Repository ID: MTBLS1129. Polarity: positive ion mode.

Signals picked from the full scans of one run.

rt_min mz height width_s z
0.84 329.029 4.4e4 6 1
0.85 267.059 9.0e4 4 1
0.87 136.076 2.2e5 4 1
0.87 165.054 1.8e5 4 1
0.87 182.081 1.3e5 4 1
0.87 123.044 9.3e4 4 1
0.87 119.048 6.9e4 4 1
0.87 147.044 6.2e4 4 1
1.01 132.102 4.8e4 3 1
1.01 216.053 4.5e4 2 1
1.02 214.917 1.2e6 1 -
1.02 84.958 1.1e6 1 -
1.02 186.922 2.5e5 2 -
1.02 298.042 1.3e5 1 -
1.02 232.928 1.2e5 2 -
1.02 279.093 7.7e4 1 -
1.02 274.974 5.1e4 3 -
1.02 316.052 4.3e4 2 -
1.05 651.106 3.6e4 5 1
1.05 307.084 7.9e5 4 2
1.05 613.158 1.7e5 4 1
1.05 345.031 7.1e4 5 2
1.05 484.116 6.9e4 4 1
1.06 326.058 2.1e5 4 2
1.37 214.090 7.0e4 127 -
1.48 152.058 4.8e5 5 -
1.48 574.161 7.8e4 5 1
1.48 284.099 6.4e4 6 -
1.48 306.081 5.7e4 8 -
1.49 137.047 1.9e6 7 1
1.49 559.150 1.1e6 5 1
1.49 291.070 6.1e5 9 1
1.49 307.045 1.2e5 10 -
1.49 353.041 9.3e4 6 1
1.49 559.392 4.8e4 5 1
1.49 220.999 6.1e4 7 -
1.52 214.917 1.1e6 1 -
1.52 84.958 1.1e6 1 1
1.52 344.876 1.9e5 2 -
1.52 232.927 1.1e5 2 -
1.52 298.042 1.1e5 1 1
1.52 599.083 6.6e4 2 -
1.52 279.092 6.3e4 1 -
1.52 316.052 4.1e4 2 -
1.52 241.978 3.8e4 2 -
1.74 143.998 1.4e5 52 1
1.78 188.068 8.3e4 3 -
1.83 283.130 7.0e4 2 -
1.90 333.177 4.2e4 2 1
1.91 120.082 2.6e6 3 1
1.91 103.055 4.8e5 2 1
1.91 166.086 4.8e5 3 1
1.91 95.049 5.4e4 2 1
1.91 250.038 5.2e4 3 -
1.91 118.066 5.0e4 2 -
1.91 120.337 4.1e4 2 -
1.94 320.096 1.1e5 2 1
1.96 355.939 4.7e4 2 2
1.98 497.270 1.0e5 2 1
2.00 359.538 4.8e4 2 3
2.00 269.906 3.5e4 2 2
2.02 214.917 1.2e6 1 -
2.02 84.958 1.0e6 1 -
2.02 186.922 2.3e5 2 -
2.02 344.875 2.1e5 2 -
2.02 232.927 1.1e5 2 -
2.02 173.131 4.4e4 1 -
2.04 427.226 5.1e5 2 2
2.04 315.678 1.4e5 2 2
2.04 430.229 4.2e4 2 1
2.05 187.099 2.0e5 2 2
2.05 390.215 1.1e5 2 -
2.05 170.060 3.9e4 2 1
2.07 358.696 9.9e4 2 2
2.07 295.130 9.0e4 2 1
2.07 358.692 7.8e4 2 2
2.10 172.073 8.5e5 2 1
2.10 128.047 2.1e5 2 -
2.12 217.104 8.4e4 2 -
2.12 230.141 8.1e4 2 -
2.13 382.161 1.0e5 2 1
2.15 231.132 1.3e5 2 -
2.15 461.251 1.2e5 2 1
2.15 390.213 9.0e4 2 1
2.15 307.505 5.1e4 2 3
2.15 347.851 4.5e4 2 3
2.22 334.161 1.7e5 2 1
2.22 232.154 1.5e5 2 1
2.22 297.169 2.8e5 2 2
2.22 593.329 4.8e4 2 -
2.23 729.412 5.5e5 2 1
2.23 630.344 2.4e5 2 1
2.23 373.197 4.5e4 2 2
2.23 185.165 3.9e4 2 1
2.23 365.213 3.9e6 2 2
2.23 517.260 8.1e5 2 1
2.23 384.184 3.9e5 2 2
2.23 472.757 2.2e5 2 2
2.23 256.462 1.5e5 2 3
2.23 356.208 1.4e5 2 2
